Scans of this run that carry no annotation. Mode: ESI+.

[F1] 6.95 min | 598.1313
peak(102.069, 13) peak(109.075, 13) peak(124.082, 15) peak(131.088, 17) peak(133.088, 100) peak(146.093, 16) peak(147.103, 16) peak(173.105, 18) peak(177.110, 50) peak(188.101, 13) peak(191.129, 22) peak(195.117, 13) peak(199.093, 16) peak(221.137, 16)

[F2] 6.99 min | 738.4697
peak(133.085, 100) peak(147.104, 40) peak(173.121, 24) peak(175.095, 23) peak(175.121, 20) peak(177.114, 92) peak(191.127, 53) peak(195.122, 26) peak(197.134, 23) peak(221.147, 23) peak(229.161, 57) peak(283.167, 22) peak(301.125, 28) peak(398.179, 28)

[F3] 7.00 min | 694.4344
peak(129.088, 25) peak(131.084, 15) peak(133.082, 100) peak(147.101, 35) peak(153.100, 22) peak(168.104, 18) peak(173.100, 23) peak(175.101, 18) peak(177.108, 87) peak(178.108, 13) peak(180.097, 14) peak(191.129, 23) peak(221.132, 17) peak(235.147, 22)

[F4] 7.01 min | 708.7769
peak(101.056, 19) peak(102.068, 18) peak(129.093, 25) peak(131.097, 21) peak(133.086, 100) peak(147.093, 22) peak(147.104, 26) peak(175.105, 16) peak(177.109, 60) peak(191.122, 18) peak(195.117, 17) peak(221.138, 31) peak(229.154, 25) peak(235.143, 16)

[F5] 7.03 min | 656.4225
peak(124.078, 16) peak(129.091, 14) peak(131.088, 20) peak(133.085, 100) peak(146.095, 22) peak(147.100, 22) peak(153.104, 22) peak(173.102, 14) peak(177.112, 67) peak(180.107, 21) peak(182.122, 14) peak(191.126, 27) peak(199.095, 18) peak(221.139, 17)

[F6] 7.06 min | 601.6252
peak(131.075, 17) peak(131.093, 17) peak(133.088, 100) peak(147.104, 27) peak(153.108, 17) peak(173.104, 21) peak(175.118, 19) peak(177.118, 79) peak(180.109, 15) peak(191.112, 17) peak(191.133, 33) peak(199.097, 15) peak(221.146, 16) peak(235.161, 22)

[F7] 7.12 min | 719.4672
peak(129.098, 19) peak(131.091, 22) peak(133.093, 100) peak(147.106, 43) peak(173.097, 21) peak(173.118, 22) peak(175.109, 21) peak(177.120, 56) peak(180.111, 18) peak(191.137, 24) peak(221.150, 19) peak(224.142, 21) peak(235.162, 17) peak(283.186, 17)

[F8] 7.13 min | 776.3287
peak(133.084, 7) peak(136.070, 23) peak(159.073, 20) peak(177.106, 8) peak(197.128, 7) peak(203.095, 100) peak(204.094, 9) peak(225.117, 18) peak(340.136, 16) peak(366.150, 16) peak(383.181, 23) peak(411.170, 74) peak(412.175, 19) peak(574.233, 8)

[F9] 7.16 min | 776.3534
peak(133.084, 6) peak(136.074, 17) peak(159.075, 18) peak(197.126, 13) peak(203.100, 100) peak(204.105, 11) peak(225.121, 12) peak(340.143, 15) peak(366.162, 16) peak(383.188, 23) peak(384.189, 6) peak(411.180, 69) peak(412.182, 13) peak(574.244, 8)

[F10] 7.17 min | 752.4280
peak(133.081, 76) peak(177.105, 74) peak(191.124, 39) peak(200.098, 36) peak(201.115, 69) peak(229.109, 45) peak(231.075, 86) peak(244.088, 47) peak(284.147, 37) peak(286.126, 35) peak(359.126, 49) peak(457.131, 41) peak(474.151, 100) peak(475.159, 35)

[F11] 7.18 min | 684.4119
peak(129.093, 16) peak(131.083, 13) peak(133.079, 100) peak(146.088, 19) peak(147.098, 42) peak(153.097, 15) peak(173.112, 19) peak(175.106, 18) peak(177.107, 80) peak(191.121, 36) peak(195.104, 13) peak(221.130, 21) peak(230.105, 24) peak(235.149, 13)

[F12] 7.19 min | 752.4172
peak(133.086, 100) peak(147.102, 36) peak(177.113, 90) peak(191.128, 49) peak(201.123, 37) peak(229.117, 30) peak(231.079, 89) peak(244.092, 51) peak(248.105, 35) peak(298.101, 26) peak(341.126, 29) peak(457.143, 28) peak(474.163, 68) peak(587.236, 31)

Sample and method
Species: Staphylococcus aureus
MS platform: maXis
Sample: strain: JE2; material: culture XAD16 extract; method: C18 reversed phase, maXis Q-TOF, ESI positive; treatment: monoculture; setting: anaerobic; extract: methanol-water (4:1); medium: BHI with XAD16
Project: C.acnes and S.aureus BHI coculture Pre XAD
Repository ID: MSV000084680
